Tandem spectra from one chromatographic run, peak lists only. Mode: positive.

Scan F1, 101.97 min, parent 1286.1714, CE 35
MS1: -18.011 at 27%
(1267.5861 100.0)
(717.8506 93.8)
(1183.5480 70.1)
(851.5980 67.9)
(1084.3154 48.0)
(1250.2379 37.7)
(1085.1018 28.2)
(1004.2246 22.4)
(715.5539 22.1)
(581.6921 21.4)
(1224.2731 16.3)
(1268.4093 14.1)
(1125.2592 13.3)
(1039.8918 10.8)

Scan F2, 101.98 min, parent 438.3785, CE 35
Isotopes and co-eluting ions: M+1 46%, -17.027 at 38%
(421.2346 100.0)
(239.1222 26.4)
(419.4169 4.8)
(407.1019 2.8)

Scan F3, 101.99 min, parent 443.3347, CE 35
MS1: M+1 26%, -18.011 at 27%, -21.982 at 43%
(425.3167 100.0)
(261.1805 88.7)
(369.7115 24.9)
(424.4236 23.5)
(368.6849 16.8)
(397.1661 15.9)
(426.2326 15.5)
(386.8510 15.2)
(315.1088 11.7)
(331.1236 11.4)
(401.8384 10.7)
(190.9415 8.6)
(295.2413 8.0)
(182.9108 7.5)

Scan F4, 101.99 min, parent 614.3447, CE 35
(595.6811 100.0)
(596.7184 61.0)
(415.2719 42.3)
(597.5505 33.6)
(282.2765 28.0)
(307.3289 20.9)
(567.5250 20.0)
(283.3331 17.7)
(550.3674 12.8)
(553.2841 9.0)
(351.0658 8.9)
(568.5017 8.2)
(594.8380 7.5)
(577.6395 6.4)

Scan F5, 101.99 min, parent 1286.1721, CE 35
(970.7904 100.0)
(1286.1865 91.0)
(1240.1034 61.0)
(738.1246 41.6)
(951.8766 34.2)
(1222.3164 34.2)
(1104.0236 31.1)
(503.2990 28.1)
(1069.9690 25.4)
(1129.7094 24.7)
(796.7769 24.1)
(1041.8293 23.5)
(1121.4888 22.3)
(880.3781 20.7)

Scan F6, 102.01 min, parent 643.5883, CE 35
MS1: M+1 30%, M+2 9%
(626.6874 100.0)
(627.4272 96.3)
(625.9396 94.0)
(327.3007 33.2)
(585.7021 32.6)
(597.8652 31.2)
(459.3260 27.9)
(608.3906 25.9)
(567.7034 25.3)
(609.3972 22.0)
(435.4164 21.4)
(522.9871 20.7)
(599.6635 19.1)
(563.5909 18.2)

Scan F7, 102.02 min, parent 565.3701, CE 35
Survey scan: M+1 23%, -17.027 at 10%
(253.1164 100.0)
(547.4832 67.9)
(309.3580 32.1)
(546.4914 21.6)
(548.5496 15.0)
(254.1315 11.1)
(237.1254 6.8)
(326.9198 5.2)
(295.2728 4.2)
(532.9169 4.0)
(529.4788 3.9)
(519.6283 3.6)
(297.2443 3.6)
(313.2018 2.6)

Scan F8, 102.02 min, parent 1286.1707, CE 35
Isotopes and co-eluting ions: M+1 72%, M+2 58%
(989.1924 100.0)
(1267.8807 76.3)
(1188.3710 75.1)
(1242.0364 54.1)
(1094.3136 50.2)
(511.0262 39.4)
(1245.2736 38.5)
(822.2964 36.9)
(1005.0365 32.2)
(985.8998 31.1)
(1239.0338 24.3)
(1128.0962 23.7)
(978.1338 18.7)
(932.3496 18.0)

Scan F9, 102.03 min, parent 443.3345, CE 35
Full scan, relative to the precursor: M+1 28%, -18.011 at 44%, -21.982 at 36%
(261.1338 100.0)
(425.4371 85.0)
(424.7890 54.4)
(369.0686 41.7)
(369.9736 22.4)
(262.2054 21.2)
(399.4208 21.1)
(426.3091 20.6)
(191.1563 18.7)
(387.2136 16.9)
(331.2385 16.0)
(411.1750 15.9)
(355.2387 15.1)
(379.3355 14.1)

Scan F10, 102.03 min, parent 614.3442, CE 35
(595.6340 100.0)
(597.5188 56.8)
(596.7254 52.8)
(415.2756 34.3)
(568.6089 15.5)
(553.5847 14.4)
(567.7813 13.3)
(569.3611 11.9)
(578.7447 8.0)
(481.2628 7.5)
(577.6403 7.5)
(550.6833 7.0)
(555.2128 6.9)
(349.0900 6.6)

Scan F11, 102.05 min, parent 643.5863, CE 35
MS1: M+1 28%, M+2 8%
(625.4222 100.0)
(624.5982 41.0)
(626.5091 23.4)
(596.8820 20.1)
(287.1031 15.7)
(312.3273 12.9)
(253.0553 12.7)
(282.8658 12.6)
(415.2101 11.4)
(597.7491 10.9)
(585.6903 10.4)
(607.6133 10.0)
(221.1166 9.7)
(561.4989 9.2)

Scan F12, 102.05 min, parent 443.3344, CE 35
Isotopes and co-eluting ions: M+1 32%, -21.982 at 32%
(261.1817 100.0)
(425.3164 82.2)
(424.3781 40.9)
(397.1803 35.5)
(369.0847 32.7)
(331.2050 30.4)
(379.1789 29.5)
(408.1165 18.4)
(191.1641 18.2)
(426.2042 16.6)
(314.8155 16.6)
(382.9507 13.5)
(415.3473 12.8)
(310.7825 11.5)

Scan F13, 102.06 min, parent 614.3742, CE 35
(595.8160 100.0)
(596.6474 55.0)
(597.4678 46.4)
(415.3777 21.5)
(567.6068 16.2)
(283.2711 10.7)
(578.4017 7.7)
(581.6878 7.6)
(550.2513 7.6)
(577.5740 7.5)
(553.5511 7.0)
(568.6002 6.7)
(551.5583 6.1)
(533.3870 5.6)

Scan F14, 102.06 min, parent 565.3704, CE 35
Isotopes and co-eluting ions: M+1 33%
(253.1346 100.0)
(547.5330 80.1)
(281.3492 59.0)
(282.3159 33.8)
(548.5401 22.1)
(254.1538 15.7)
(546.6567 14.2)
(299.2944 11.4)
(519.1078 7.3)
(326.8088 5.2)
(313.2524 4.1)
(533.4099 4.1)
(236.9891 4.0)
(312.3595 3.5)

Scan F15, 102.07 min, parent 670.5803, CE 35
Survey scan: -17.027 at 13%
(652.6420 100.0)
(662.1167 50.3)
(634.2005 41.9)
(623.6915 41.6)
(567.5497 35.5)
(624.8314 33.9)
(587.7294 28.2)
(628.7670 26.3)
(661.0634 23.5)
(243.3029 21.9)
(614.6252 20.7)
(432.7753 19.8)
(296.2597 19.1)
(570.5369 19.0)

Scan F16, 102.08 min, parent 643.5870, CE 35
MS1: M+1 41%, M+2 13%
(625.1561 100.0)
(625.8828 62.4)
(432.8900 47.8)
(597.5502 37.4)
(596.8141 37.1)
(509.6068 25.0)
(624.3419 24.4)
(579.9771 18.8)
(287.0585 17.8)
(282.8340 17.7)
(221.0868 17.6)
(607.4227 15.5)
(586.7252 14.8)
(371.9030 14.1)

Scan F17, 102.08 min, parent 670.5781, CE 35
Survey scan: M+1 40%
(652.6251 100.0)
(624.5968 87.6)
(623.5422 84.5)
(340.3350 56.0)
(625.5390 47.4)
(651.7804 47.2)
(338.4101 28.4)
(662.2021 25.6)
(367.0446 23.6)
(563.7197 21.8)
(653.3479 21.5)
(312.7322 20.9)
(347.4061 19.9)
(543.2464 18.0)

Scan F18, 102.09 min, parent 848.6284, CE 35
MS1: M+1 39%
(635.4551 100.0)
(831.4509 43.7)
(830.5831 13.6)
(829.5617 9.8)
(634.8200 9.4)
(567.6516 8.1)
(803.7977 8.0)
(801.8922 7.2)
(309.1172 7.1)
(784.9234 6.2)
(820.8373 4.9)
(535.3833 4.6)
(812.0240 4.3)
(591.7276 4.2)

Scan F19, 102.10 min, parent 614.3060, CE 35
(596.5198 100.0)
(595.5278 85.5)
(597.4294 57.8)
(307.3461 57.3)
(567.4973 38.2)
(415.4015 26.0)
(577.4802 20.4)
(569.2377 16.5)
(570.5368 15.7)
(568.1639 14.9)
(281.1786 11.9)
(550.6388 10.9)
(509.5601 10.5)
(291.2426 9.9)

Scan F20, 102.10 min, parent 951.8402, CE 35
(935.8483 100.0)
(936.9795 26.1)
(431.1552 12.0)
(701.3927 11.5)
(697.6403 10.5)
(934.4836 5.0)
(698.6114 4.8)
(683.1098 3.1)
(831.4235 2.5)
(447.2470 2.2)
(893.6734 2.2)

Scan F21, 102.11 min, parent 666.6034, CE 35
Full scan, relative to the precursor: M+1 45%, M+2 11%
(648.7173 100.0)
(647.7411 20.4)
(336.3406 14.3)
(560.6699 12.6)
(592.6752 10.1)
(507.3930 10.1)
(610.6154 10.0)
(569.9365 9.8)
(631.5848 9.3)
(302.9545 9.2)
(579.6594 9.1)
(189.0598 8.0)
(385.7168 7.7)
(646.3241 7.2)

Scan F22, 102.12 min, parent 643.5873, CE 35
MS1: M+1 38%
(625.4568 100.0)
(624.7729 28.4)
(643.5908 28.1)
(626.4692 24.9)
(335.4072 16.0)
(596.7787 15.8)
(597.5344 12.0)
(432.9898 10.4)
(287.0654 9.4)
(389.3738 7.8)
(369.3062 7.6)
(583.1094 7.6)
(539.4253 7.1)
(555.6929 6.6)

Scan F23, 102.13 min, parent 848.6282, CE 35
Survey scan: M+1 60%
(635.2348 100.0)
(831.3733 25.8)
(829.6517 15.5)
(830.4443 13.3)
(547.3420 7.4)
(595.4304 5.2)
(785.5692 5.1)
(309.2538 4.6)
(591.2582 4.5)
(788.6002 4.4)
(801.8928 4.3)
(737.8624 4.0)
(567.4620 3.9)
(485.2092 3.7)

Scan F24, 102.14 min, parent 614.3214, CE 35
(595.6411 100.0)
(596.4782 78.4)
(597.2924 72.1)
(567.6187 42.4)
(415.1841 23.1)
(283.1757 15.8)
(578.8146 10.9)
(568.3887 10.2)
(569.4666 10.1)
(582.5670 9.1)
(526.4894 8.4)
(282.3362 8.3)
(551.5958 7.6)
(373.1125 7.5)

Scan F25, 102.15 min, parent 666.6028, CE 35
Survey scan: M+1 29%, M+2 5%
(649.6995 100.0)
(648.8839 90.3)
(621.0812 30.6)
(407.2772 26.7)
(607.5954 23.3)
(596.9061 20.3)
(650.5131 17.8)
(425.4598 17.0)
(565.5367 16.4)
(336.7247 14.3)
(580.4995 14.2)
(223.0449 13.4)
(451.7533 13.1)
(595.3318 12.9)

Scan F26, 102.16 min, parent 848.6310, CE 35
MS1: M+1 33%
(635.3979 100.0)
(831.5544 32.6)
(829.5340 16.4)
(830.6859 10.8)
(591.4733 9.5)
(801.7459 7.7)
(396.9955 6.9)
(743.4135 6.2)
(403.4738 6.0)
(595.4172 4.9)
(803.8984 4.5)
(264.9449 3.9)
(441.4207 3.7)
(352.9470 3.4)

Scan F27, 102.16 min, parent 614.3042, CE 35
(595.6287 100.0)
(596.5423 78.3)
(567.6073 46.7)
(597.4010 38.6)
(568.5059 32.3)
(415.3353 17.3)
(569.6700 14.5)
(554.0809 10.2)
(509.1825 10.0)
(550.5306 9.8)
(532.5381 9.5)
(509.8025 9.0)
(496.3516 8.6)
(425.4120 8.4)

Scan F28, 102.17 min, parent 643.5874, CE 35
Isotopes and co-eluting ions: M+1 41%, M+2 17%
(626.8214 100.0)
(625.8747 40.6)
(598.0862 28.8)
(327.3733 18.1)
(627.6069 15.8)
(599.5256 14.1)
(389.3083 13.1)
(585.5424 11.3)
(608.4634 10.9)
(523.2751 10.3)
(459.3475 8.9)
(521.4915 8.3)
(581.4474 7.5)
(563.4825 7.1)

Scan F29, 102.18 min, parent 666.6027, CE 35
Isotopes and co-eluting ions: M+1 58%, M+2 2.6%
(647.8204 100.0)
(648.7433 80.5)
(554.6843 16.8)
(458.6717 15.0)
(649.8862 14.3)
(308.2104 13.5)
(593.0528 12.6)
(595.6441 12.5)
(481.4577 11.4)
(296.3508 10.3)
(629.5224 9.5)
(530.4179 9.0)
(379.2166 8.8)
(263.2785 8.7)

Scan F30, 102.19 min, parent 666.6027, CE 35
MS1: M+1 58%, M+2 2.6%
(649.1592 100.0)
(649.8365 58.3)
(311.3458 35.5)
(611.3497 30.0)
(625.4437 21.0)
(593.3259 17.8)
(609.3152 17.4)
(341.2722 16.6)
(642.6175 16.5)
(621.7931 13.1)
(465.3224 13.0)
(603.5020 12.2)
(626.4500 12.1)
(466.3278 12.0)

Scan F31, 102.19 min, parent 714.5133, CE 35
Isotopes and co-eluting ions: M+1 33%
(697.6168 100.0)
(696.4962 80.7)
(695.7495 78.9)
(698.7012 46.7)
(655.8701 30.0)
(445.3994 29.7)
(463.0526 22.9)
(686.2099 17.1)
(671.7200 16.2)
(656.9625 15.0)
(668.5737 13.2)
(611.4929 13.1)
(503.2975 12.8)
(623.7402 11.6)

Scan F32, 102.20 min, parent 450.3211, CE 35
(431.4159 100.0)
(432.3567 95.2)
(405.2301 60.1)
(148.9810 41.8)
(433.1844 39.6)
(127.0699 34.9)
(209.0762 29.2)
(279.0713 23.0)
(403.9857 22.2)
(391.3087 20.6)
(415.1177 19.8)
(341.0450 15.9)
(419.0746 13.4)
(400.8807 13.3)

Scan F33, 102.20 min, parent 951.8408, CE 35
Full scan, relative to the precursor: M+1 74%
(936.8895 100.0)
(937.9461 33.8)
(936.1103 21.7)
(702.4587 10.0)
(431.0031 8.5)
(698.7428 7.1)
(701.7968 5.9)
(895.5958 5.6)
(697.2578 4.9)
(700.9179 4.5)
(432.6679 3.9)
(653.7216 3.9)
(832.1234 3.7)
(934.6406 3.3)

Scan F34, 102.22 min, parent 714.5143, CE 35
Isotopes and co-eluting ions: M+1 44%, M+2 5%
(697.7181 100.0)
(695.5745 44.3)
(696.7888 29.7)
(585.8560 26.3)
(549.6274 25.4)
(655.5664 25.1)
(568.4678 23.6)
(698.7426 23.4)
(656.7850 23.2)
(459.2792 22.9)
(629.9465 22.3)
(447.4232 19.6)
(584.6232 15.2)
(393.1685 13.4)

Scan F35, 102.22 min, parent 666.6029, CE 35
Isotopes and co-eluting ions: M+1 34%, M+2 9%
(649.6057 100.0)
(648.7658 67.3)
(311.3219 51.7)
(631.6671 28.6)
(621.7338 24.3)
(609.5375 24.3)
(634.8431 20.3)
(650.7989 19.8)
(593.2805 18.2)
(623.5191 18.1)
(549.6343 17.4)
(465.3605 17.2)
(417.1915 15.6)
(361.1954 15.4)

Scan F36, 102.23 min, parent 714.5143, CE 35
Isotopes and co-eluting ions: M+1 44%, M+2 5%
(697.5910 100.0)
(696.7101 81.0)
(669.6078 78.7)
(698.6315 39.6)
(670.7964 31.8)
(657.7495 31.3)
(655.7105 29.0)
(686.6058 20.2)
(559.0336 20.2)
(643.9293 17.2)
(683.0956 16.5)
(683.7838 15.2)
(693.2189 14.0)
(459.2429 13.6)

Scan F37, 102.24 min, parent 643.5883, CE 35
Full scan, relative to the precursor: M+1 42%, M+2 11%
(626.6456 100.0)
(625.6706 59.9)
(627.4205 47.3)
(327.4041 39.5)
(585.7119 23.5)
(433.7552 17.7)
(612.2079 17.2)
(598.4852 15.9)
(597.8021 15.2)
(607.9089 13.9)
(584.9139 12.7)
(599.2172 12.1)
(523.2673 11.9)
(609.2642 11.8)

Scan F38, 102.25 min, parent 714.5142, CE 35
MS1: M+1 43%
(695.6420 100.0)
(697.8187 84.4)
(697.0975 65.5)
(651.9047 46.7)
(669.8335 46.0)
(496.1812 42.4)
(698.6343 37.2)
(459.3921 27.0)
(577.6779 24.0)
(431.3206 22.3)
(669.0343 21.9)
(589.5716 20.2)
(417.4612 18.2)
(682.6217 18.2)

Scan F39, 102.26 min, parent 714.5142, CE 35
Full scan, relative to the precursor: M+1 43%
(697.5637 100.0)
(698.7751 70.3)
(696.7466 63.6)
(669.5923 46.8)
(652.1932 29.2)
(679.5978 26.8)
(545.6181 25.0)
(683.1290 19.0)
(707.0004 17.9)
(532.2009 16.7)
(455.0707 16.4)
(655.7614 16.3)
(593.7686 16.2)
(203.2391 15.5)

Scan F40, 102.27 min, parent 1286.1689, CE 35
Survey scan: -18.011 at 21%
(1268.4703 100.0)
(1241.5273 79.3)
(1229.1086 78.7)
(827.7941 63.6)
(813.8020 63.6)
(1082.3635 36.9)
(485.0858 34.5)
(1032.3013 34.5)
(1004.7528 31.1)
(1271.4330 30.3)
(918.1650 24.5)
(978.6902 24.4)
(706.7125 24.4)
(1005.7528 22.1)

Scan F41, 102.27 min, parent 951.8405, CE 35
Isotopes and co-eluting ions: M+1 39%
(935.8256 100.0)
(932.9895 16.3)
(431.1591 14.8)
(697.6131 14.6)
(933.8160 7.6)
(701.4781 4.9)
(465.3904 3.7)
(893.9656 3.5)
(934.5129 3.5)
(924.1483 3.3)
(890.9195 3.1)
(521.3541 3.1)
(936.4376 3.0)
(723.1849 3.0)

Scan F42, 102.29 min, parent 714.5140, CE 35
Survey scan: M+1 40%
(696.7553 100.0)
(697.7148 85.0)
(698.7330 76.2)
(657.8245 25.3)
(652.9735 23.5)
(315.1214 22.8)
(656.3487 22.7)
(504.8669 22.0)
(672.6741 20.3)
(671.5829 20.0)
(647.8525 18.7)
(683.3095 18.7)
(685.7831 17.7)
(679.7488 15.4)

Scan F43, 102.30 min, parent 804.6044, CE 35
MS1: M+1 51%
(591.4340 100.0)
(787.5161 53.6)
(747.4255 36.9)
(786.6889 18.5)
(551.3172 12.7)
(373.1879 11.1)
(750.2783 10.9)
(451.5173 10.6)
(599.6676 10.2)
(759.4741 9.7)
(547.1320 9.6)
(265.1772 9.2)
(760.5267 8.9)
(769.1002 8.4)

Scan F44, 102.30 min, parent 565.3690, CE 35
(253.0895 100.0)
(547.5250 68.9)
(281.3364 39.9)
(546.7045 29.0)
(548.5521 16.7)
(254.0677 13.8)
(310.3624 11.0)
(327.3761 10.0)
(237.1069 7.8)
(295.1732 5.6)
(299.3294 5.1)
(312.3186 4.4)
(505.4805 4.0)
(296.2906 3.3)

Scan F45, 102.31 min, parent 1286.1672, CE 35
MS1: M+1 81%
(1286.1548 100.0)
(1071.9072 33.4)
(1165.6787 23.9)
(1011.8932 21.7)
(1228.0088 18.6)
(899.3704 18.4)
(982.1971 18.0)
(382.6668 16.4)
(1032.1091 13.4)
(1241.9343 12.4)
(1272.1674 12.2)
(986.0050 11.9)
(706.7330 11.1)
(1244.7969 10.9)

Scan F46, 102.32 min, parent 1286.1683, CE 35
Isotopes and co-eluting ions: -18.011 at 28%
(1003.5929 100.0)
(1006.0494 79.2)
(1088.0288 70.9)
(1037.2520 54.3)
(1047.6091 52.7)
(1243.7357 49.3)
(1269.3467 49.2)
(643.4755 47.1)
(886.8024 45.6)
(1084.3696 41.9)
(621.5371 35.8)
(805.9950 33.9)
(1021.1393 24.6)
(1259.1893 23.6)

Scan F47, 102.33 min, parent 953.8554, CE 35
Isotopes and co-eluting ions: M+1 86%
(936.8879 100.0)
(937.9155 25.9)
(935.6851 14.7)
(698.6563 9.4)
(432.1020 7.6)
(934.4777 6.7)
(701.8941 6.3)
(431.0466 5.6)
(654.0046 4.8)
(663.4517 4.6)
(702.6038 4.4)
(449.3199 3.5)
(697.6270 3.3)
(450.3286 3.1)

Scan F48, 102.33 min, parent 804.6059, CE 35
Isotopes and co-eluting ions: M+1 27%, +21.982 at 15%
(591.3101 100.0)
(787.4285 39.2)
(785.8019 22.6)
(786.7454 22.3)
(747.5954 19.8)
(748.7039 13.1)
(691.3969 9.3)
(704.9349 7.5)
(547.1404 7.3)
(503.5418 7.1)
(375.9843 7.1)
(729.8365 6.7)
(743.7006 6.4)
(730.5052 6.3)

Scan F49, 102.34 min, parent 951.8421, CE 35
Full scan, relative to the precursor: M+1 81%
(935.8906 100.0)
(697.5699 18.1)
(431.0999 10.9)
(933.8034 10.7)
(934.7302 7.4)
(891.7674 5.5)
(932.8926 4.6)
(864.0308 4.6)
(907.3761 4.6)
(936.4995 3.9)
(915.7745 3.6)
(701.4760 3.4)
(745.1945 3.1)
(869.7405 3.1)

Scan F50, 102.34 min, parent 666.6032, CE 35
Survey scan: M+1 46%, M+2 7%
(650.5239 100.0)
(649.4367 35.0)
(651.5814 31.3)
(575.8558 19.6)
(283.3350 18.6)
(568.9794 17.5)
(639.4388 17.0)
(623.2720 16.9)
(640.6160 15.6)
(609.7304 15.4)
(522.5956 14.8)
(369.3005 14.0)
(565.9920 13.0)
(632.4527 12.1)

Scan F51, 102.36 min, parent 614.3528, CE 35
(595.5421 100.0)
(596.5847 84.2)
(568.4209 44.5)
(567.4929 37.4)
(597.5495 25.1)
(578.5080 16.5)
(532.6045 13.2)
(550.5538 12.4)
(553.3523 12.3)
(551.4828 12.2)
(415.3365 11.0)
(549.9126 10.7)
(564.5164 10.2)
(409.0186 9.3)

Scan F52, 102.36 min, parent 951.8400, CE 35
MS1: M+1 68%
(935.8521 100.0)
(697.6508 19.4)
(933.7134 16.1)
(431.0760 12.2)
(701.5676 8.1)
(935.1168 7.6)
(905.7557 5.9)
(683.1196 5.9)
(838.8736 5.3)
(472.3171 5.0)
(892.4430 5.0)
(465.2407 4.9)
(904.9274 4.5)
(820.7714 4.4)

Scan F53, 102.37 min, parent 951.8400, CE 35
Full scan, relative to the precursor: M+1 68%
(936.9265 100.0)
(937.9282 25.8)
(936.2399 24.0)
(702.5897 10.1)
(698.7143 9.6)
(934.6965 6.9)
(431.3278 6.2)
(701.6870 5.5)
(894.0670 5.3)
(432.1506 4.6)
(653.7299 3.6)
(892.6376 3.6)
(433.2001 3.4)
(684.2914 3.2)

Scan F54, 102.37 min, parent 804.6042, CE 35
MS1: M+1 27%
(591.3707 100.0)
(747.5416 45.1)
(786.7903 30.4)
(748.5345 25.6)
(787.5262 22.4)
(785.8835 17.2)
(397.0527 9.8)
(309.3702 9.1)
(549.0895 7.4)
(730.6288 7.1)
(353.2726 6.2)
(691.6828 5.5)
(503.2302 5.5)
(742.3428 5.2)

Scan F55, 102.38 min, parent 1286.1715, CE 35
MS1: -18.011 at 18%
(1153.8252 100.0)
(971.7195 76.5)
(770.7333 71.7)
(1245.1831 52.5)
(1016.8268 40.3)
(1272.2344 38.6)
(1241.4414 34.6)
(1127.7029 27.7)
(1055.4354 27.4)
(884.0780 25.9)
(1267.7375 24.4)
(936.9506 24.3)
(1126.3796 23.4)
(926.4734 20.0)

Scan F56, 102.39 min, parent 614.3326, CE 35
(596.4081 100.0)
(595.4117 82.4)
(567.7325 37.9)
(415.3690 32.7)
(550.5673 25.2)
(568.6811 20.5)
(597.3246 18.5)
(553.4166 17.3)
(537.6523 13.1)
(525.4421 12.5)
(577.3278 11.6)
(532.4316 10.0)
(503.8765 9.3)
(463.2431 9.3)

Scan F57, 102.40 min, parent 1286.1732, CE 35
(769.4076 100.0)
(1116.2522 84.9)
(1270.4902 70.9)
(1033.2288 60.4)
(1258.2225 52.3)
(859.4097 50.8)
(770.5250 50.1)
(782.2532 46.2)
(778.6940 42.2)
(1141.8995 39.9)
(798.3870 39.2)
(802.8716 38.8)
(1226.2222 34.6)
(824.5468 32.0)

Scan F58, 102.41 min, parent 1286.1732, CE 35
(1244.6882 100.0)
(874.3627 88.3)
(1053.6957 82.5)
(1234.0016 81.0)
(850.9322 78.9)
(1031.9087 72.2)
(860.0092 65.6)
(1255.3878 64.3)
(482.4787 57.8)
(955.4666 53.6)
(1209.9097 52.6)
(607.2509 49.1)
(1269.5084 44.5)
(975.9796 36.8)

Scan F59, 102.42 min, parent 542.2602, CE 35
(524.4608 100.0)
(367.0176 99.3)
(209.0876 90.5)
(523.5618 71.7)
(525.2547 53.1)
(510.2025 29.0)
(310.9714 24.9)
(478.0742 24.2)
(496.3927 22.5)
(492.5421 13.8)
(397.3973 13.4)
(495.7435 10.7)
(269.1546 9.7)
(453.7335 9.5)

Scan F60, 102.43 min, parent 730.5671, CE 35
(711.6786 100.0)
(712.7249 90.7)
(669.6028 77.5)
(685.2415 73.6)
(683.3937 66.5)
(411.0897 66.0)
(671.6524 62.6)
(477.5648 47.2)
(405.2788 43.2)
(643.5279 40.9)
(686.7553 35.2)
(218.9200 34.8)
(656.0555 31.9)
(207.0955 29.6)

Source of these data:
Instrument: LTQ-FT (Thermo Fisher Scientific)
This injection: blank injection
Data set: LC-MS analysis of parsley
Repository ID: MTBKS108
